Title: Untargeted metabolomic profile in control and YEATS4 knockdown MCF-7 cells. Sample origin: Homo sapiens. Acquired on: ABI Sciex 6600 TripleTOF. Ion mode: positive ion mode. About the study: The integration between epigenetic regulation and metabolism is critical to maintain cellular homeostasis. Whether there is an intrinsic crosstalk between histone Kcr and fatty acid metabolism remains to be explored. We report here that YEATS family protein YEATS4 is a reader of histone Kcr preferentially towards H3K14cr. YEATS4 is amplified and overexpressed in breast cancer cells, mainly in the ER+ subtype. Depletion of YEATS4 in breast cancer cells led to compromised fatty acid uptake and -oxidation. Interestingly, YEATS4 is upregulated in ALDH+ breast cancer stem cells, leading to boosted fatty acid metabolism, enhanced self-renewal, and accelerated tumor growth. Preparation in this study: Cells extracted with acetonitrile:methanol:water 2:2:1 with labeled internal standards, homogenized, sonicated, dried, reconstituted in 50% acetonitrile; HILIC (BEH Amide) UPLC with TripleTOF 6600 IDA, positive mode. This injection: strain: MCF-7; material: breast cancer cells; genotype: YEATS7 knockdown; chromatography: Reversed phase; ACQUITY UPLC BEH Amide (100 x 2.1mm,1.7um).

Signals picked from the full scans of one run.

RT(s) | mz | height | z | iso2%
506 | 347.895 | 1.7e3 | 3 | -
506 | 425.061 | 1.6e3 | - | -
506 | 487.231 | 1.3e3 | 1 | -
506 | 828.796 | 1.3e3 | - | -
507 | 116.074 | 6.0e3 | - | -
507 | 385.732 | 1.5e3 | 2 | -
507 | 170.098 | 1.3e4 | - | -
507 | 158.097 | 4.5e3 | - | -
507 | 250.102 | 3.6e3 | 1 | -
507 | 298.109 | 1.7e3 | - | -
508 | 403.216 | 1.9e3 | 1 | -
509 | 373.258 | 2.4e3 | - | -
510 | 260.207 | 9.1e3 | 1 | -
510 | 273.664 | 1.5e3 | 2 | -
511 | 72.083 | 5.4e3 | - | -
512 | 857.505 | 4.2e3 | - | -
512 | 857.609 | 2.8e3 | - | -
512 | 1071.509 | 2.7e3 | - | -
512 | 1071.382 | 2.7e3 | 2 | -
512 | 659.772 | 2.5e3 | - | -
512 | 859.807 | 2.1e3 | - | -
512 | 716.673 | 1.9e3 | - | -
512 | 716.502 | 1.9e3 | - | -
512 | 661.546 | 1.6e3 | - | -
512 | 857.407 | 4.0e3 | - | -
512 | 952.561 | 4.0e3 | - | -
512 | 779.823 | 3.4e3 | - | -
512 | 659.852 | 3.0e3 | - | -
512 | 952.450 | 2.8e3 | 3 | -
512 | 1071.633 | 2.6e3 | - | -
512 | 952.896 | 2.6e3 | - | -
512 | 781.644 | 2.4e3 | - | -
512 | 955.005 | 2.2e3 | - | -
512 | 859.706 | 2.2e3 | - | -
512 | 857.711 | 2.1e3 | - | -
512 | 952.337 | 2.1e3 | 3 | -
512 | 1074.379 | 2.0e3 | - | -
512 | 660.005 | 1.9e3 | - | -
512 | 1074.257 | 1.9e3 | - | -
512 | 1071.256 | 1.6e3 | 2 | -
512 | 955.338 | 1.5e3 | - | -
512 | 1072.012 | 1.5e3 | - | -
512 | 1074.129 | 1.4e3 | 2 | -
512 | 781.824 | 1.4e3 | - | -
513 | 714.757 | 5.5e3 | - | -
513 | 714.924 | 4.9e3 | - | -
513 | 715.091 | 1.7e3 | - | -
513 | 954.890 | 1.6e3 | 3 | -
514 | 179.135 | 4.4e3 | 2 | -
515 | 230.194 | 1.5e3 | - | -
517 | 485.328 | 6.0e3 | 1 | -
517 | 234.653 | 1.5e3 | 2 | -
518 | 176.128 | 1.0e4 | - | -
518 | 298.199 | 1.0e4 | 1 | -
519 | 343.248 | 2.5e3 | 1 | -
521 | 709.965 | 2.0e3 | - | -
523 | 709.822 | 1.4e3 | - | -
527 | 409.227 | 2.5e3 | 1 | 8
533 | 466.320 | 1.3e3 | 1 | -
535 | 233.664 | 5.5e3 | 2 | -
535 | 157.085 | 6.2e3 | - | -
537 | 93.047 | 2.9e3 | - | -
541 | 111.078 | 3.8e3 | - | -
546 | 268.114 | 2.2e3 | - | -
547 | 83.063 | 4.2e3 | - | -
549 | 252.174 | 4.0e3 | 2 | -
550 | 145.012 | 1.6e3 | - | -
551 | 503.339 | 1.6e3 | 1 | -
561 | 178.064 | 2.4e3 | - | -
562 | 268.114 | 1.6e3 | - | -
566 | 98.978 | 8.4e3 | - | -
567 | 95.063 | 2.2e3 | - | -
567 | 188.182 | 1.8e3 | - | -
568 | 122.085 | 1.4e3 | - | -
570 | 301.153 | 1.4e3 | - | -
572 | 208.177 | 5.5e3 | 1 | -
572 | 237.205 | 3.2e3 | - | -
572 | 680.508 | 1.8e3 | 1 | 15
573 | 169.139 | 4.3e3 | - | -
573 | 663.482 | 2.6e3 | 1 | 11
573 | 537.415 | 1.8e3 | 1 | 11
573 | 560.492 | 1.7e3 | 1 | 14
573 | 532.460 | 1.5e3 | 1 | 12
573 | 515.433 | 1.3e3 | 1 | 10
573 | 708.538 | 2.6e3 | 1 | 14
573 | 137.111 | 1.4e3 | - | -
575 | 353.950 | 1.8e3 | 1 | 45
575 | 647.488 | 1.4e3 | 1 | 15
578 | 98.074 | 1.3e3 | - | -
583 | 130.054 | 2.6e3 | 1 | -
602 | 228.204 | 1.4e3 | 1 | -
619 | 239.098 | 1.6e3 | - | -
648 | 685.232 | 1.3e3 | - | -
666 | 124.062 | 1.5e3 | - | -
677 | 124.062 | 1.7e3 | - | -
697 | 124.062 | 1.4e3 | - | -
705 | 124.090 | 1.5e3 | - | -
